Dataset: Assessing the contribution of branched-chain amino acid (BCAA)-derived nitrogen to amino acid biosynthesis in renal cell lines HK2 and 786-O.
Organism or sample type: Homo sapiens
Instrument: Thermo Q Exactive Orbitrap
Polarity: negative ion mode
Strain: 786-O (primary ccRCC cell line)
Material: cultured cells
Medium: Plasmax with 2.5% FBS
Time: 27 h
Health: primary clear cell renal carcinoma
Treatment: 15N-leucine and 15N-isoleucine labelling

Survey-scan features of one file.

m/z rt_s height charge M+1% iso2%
121.029 1385 6.2e5 - - -
107.934 1385 5.6e5 - - -
96.969 1387 3.1e5 - - -
76.970 1389 1.4e5 - - -
146.965 1398 8.0e5 - - -
144.975 1398 4.5e5 - - -
118.918 1398 8.4e4 - - -
76.970 1399 1.7e5 - - -
219.166 1399 7.3e4 - - -
107.934 1400 5.4e5 - - -
138.019 1402 5.7e5 - - -
144.975 1402 4.5e5 - - -
116.928 1406 3.1e5 - - -
76.970 1412 1.3e5 - - -
96.969 1416 2.9e5 - - -
121.029 1417 6.4e5 - - -
144.975 1417 4.5e5 - - -
138.019 1419 5.7e5 - - -
107.934 1419 5.1e5 - - -
84.009 1419 4.4e5 1 5 -
102.056 1420 2.0e5 - - -
76.970 1420 1.5e5 - - -
129.092 1421 4.2e5 - - -
103.999 1421 2.5e5 - - -
138.019 1426 5.8e5 - - -
156.942 1426 2.4e5 - - -
94.993 1428 1.7e5 - - -
94.993 1432 1.5e5 - - -
107.934 1433 5.3e5 - - -
76.970 1434 1.4e5 - - -
219.166 1434 7.3e4 - - -
171.138 1437 4.0e5 - - -
107.934 1438 5.5e5 - - -
116.928 1438 2.6e5 - - -
146.965 1439 6.7e5 - - -
102.056 1442 1.9e5 - - -
85.029 1442 1.8e5 - - -
114.936 1444 2.3e5 - - -
84.009 1450 3.9e5 - - -
94.993 1450 1.4e5 - - -
